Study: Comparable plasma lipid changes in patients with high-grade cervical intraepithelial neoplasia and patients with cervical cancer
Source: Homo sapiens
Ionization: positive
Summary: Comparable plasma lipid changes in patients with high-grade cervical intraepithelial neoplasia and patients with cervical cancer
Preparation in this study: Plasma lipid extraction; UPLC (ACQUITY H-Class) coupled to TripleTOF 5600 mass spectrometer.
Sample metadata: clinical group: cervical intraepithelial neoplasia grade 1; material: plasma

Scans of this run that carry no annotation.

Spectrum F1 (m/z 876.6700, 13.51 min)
169.1981 (4), 184.0648 (4), 816.8018 (4), 876.6571 (69), 876.6655 (100)

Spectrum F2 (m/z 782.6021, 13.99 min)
446.3324 (4), 641.5729 (9), 782.5924 (68), 782.6003 (100), 782.6082 (90)

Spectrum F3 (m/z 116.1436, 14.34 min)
74.0982 (11), 116.1429 (100)

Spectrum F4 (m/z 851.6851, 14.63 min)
59.0625 (4), 816.6769 (8), 851.6835 (100), 851.6959 (100)

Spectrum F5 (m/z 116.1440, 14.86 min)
72.0832 (1), 74.0992 (13), 116.1441 (100)

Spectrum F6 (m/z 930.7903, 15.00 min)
895.6416 (10), 930.7836 (83), 930.7966 (100)

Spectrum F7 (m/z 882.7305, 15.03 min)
59.0632 (8), 882.7244 (100), 882.7327 (63)

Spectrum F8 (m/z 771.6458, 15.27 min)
771.4973 (9), 771.5718 (12), 771.5836 (12), 771.5993 (24), 771.6189 (66), 771.6307 (95), 771.6464 (100), 771.6581 (58), 771.6974 (12), 771.7327 (9)

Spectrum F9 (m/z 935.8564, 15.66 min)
935.7464 (48), 935.7594 (57), 935.7680 (53), 935.7939 (38), 935.8026 (35), 935.8242 (100), 935.8458 (93), 935.8588 (63), 935.8674 (64), 935.8804 (55)

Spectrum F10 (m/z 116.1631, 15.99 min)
72.0819 (5), 74.0991 (100)

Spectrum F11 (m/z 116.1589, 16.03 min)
72.0809 (5), 74.0981 (100)

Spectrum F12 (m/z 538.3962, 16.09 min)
283.0483 (14), 505.1046 (14), 521.1257 (23), 538.3931 (100), 538.4029 (100)

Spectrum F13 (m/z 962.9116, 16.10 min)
962.7858 (52), 962.7990 (77), 962.8121 (100), 962.8209 (61), 962.8384 (70), 962.8472 (73), 962.8604 (71), 962.8779 (54), 962.8911 (77), 962.9042 (62)

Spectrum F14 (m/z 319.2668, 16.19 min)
319.1017 (23), 319.1193 (18), 319.1420 (18), 319.1748 (23), 319.1875 (18), 319.2480 (32), 319.2556 (63), 319.2607 (100), 319.2657 (78), 319.2708 (46)

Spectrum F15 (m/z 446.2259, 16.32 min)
59.0643 (38), 168.1337 (15), 301.1348 (15), 405.2363 (15), 429.3510 (15), 429.3773 (15), 430.0773 (15), 446.2274 (100)

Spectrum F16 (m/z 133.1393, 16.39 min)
58.0675 (3), 86.0986 (6), 87.0939 (6), 87.0979 (13), 87.1005 (19), 88.0207 (3), 116.1457 (6), 133.1385 (100), 133.1418 (77)

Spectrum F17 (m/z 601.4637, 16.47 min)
592.9197 (14), 601.4617 (86), 601.4721 (100)

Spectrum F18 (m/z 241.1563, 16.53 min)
122.9688 (16), 139.9952 (24), 139.9985 (21), 140.0019 (18), 163.9936 (13), 164.0009 (16), 181.0202 (100), 181.0259 (63), 181.9776 (21), 182.9911 (21)

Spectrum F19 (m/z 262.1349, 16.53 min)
59.0645 (3), 81.0757 (3), 88.1110 (3), 96.9229 (3), 111.0412 (3), 118.9767 (3), 155.9632 (3), 262.1323 (100), 262.1346 (35), 262.1368 (50)

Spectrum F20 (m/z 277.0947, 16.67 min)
59.0611 (20), 146.1498 (39), 185.0439 (20), 199.1128 (20), 218.9944 (100), 219.0027 (80)

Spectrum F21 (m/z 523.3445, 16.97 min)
181.0186 (9), 441.1746 (9), 465.2718 (14), 465.2809 (36), 465.2931 (100), 465.3023 (59), 465.3145 (23), 523.3383 (27), 523.3447 (23)

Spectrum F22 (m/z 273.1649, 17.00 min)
215.0006 (47), 215.0089 (58), 215.0151 (16), 273.1649 (100)

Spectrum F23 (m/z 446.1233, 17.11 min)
59.0634 (100), 59.0677 (49), 342.0051 (49), 405.2255 (49), 430.0808 (49)

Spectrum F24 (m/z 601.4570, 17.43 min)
59.0644 (9), 601.4522 (100)

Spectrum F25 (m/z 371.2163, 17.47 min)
59.0601 (75), 59.0666 (75), 288.9435 (75), 326.9903 (75), 355.0590 (100), 371.2180 (100)

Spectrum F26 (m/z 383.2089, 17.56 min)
301.1328 (50), 301.1377 (83), 301.1451 (100), 301.2064 (17), 323.2172 (11), 383.2090 (28)

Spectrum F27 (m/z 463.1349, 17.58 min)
342.0130 (37), 430.0809 (37), 430.0927 (54), 446.1117 (100), 463.1349 (73), 463.1410 (82)

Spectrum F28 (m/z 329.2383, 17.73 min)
174.9885 (33), 176.9903 (41), 251.0034 (33), 252.9973 (83), 253.0041 (25), 329.2424 (100)

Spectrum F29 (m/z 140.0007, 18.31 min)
54.9832 (3), 82.0712 (3), 98.0712 (3), 98.0852 (7), 98.1006 (7), 98.9729 (67), 98.9757 (100), 99.0981 (4), 126.9744 (3), 140.0020 (32)

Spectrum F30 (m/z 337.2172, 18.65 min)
59.0645 (61), 128.9530 (11), 254.1537 (11), 279.0978 (11), 337.2144 (100), 337.2222 (67)

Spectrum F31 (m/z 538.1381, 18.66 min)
102.1322 (16), 281.0462 (33), 326.9391 (16), 505.0898 (33), 521.1075 (67), 521.1268 (51), 521.1429 (100), 529.7969 (16)

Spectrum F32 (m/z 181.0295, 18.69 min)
98.9715 (21), 98.9743 (33), 98.9785 (54), 122.9783 (12), 140.0003 (100), 140.0037 (54), 181.0299 (41)
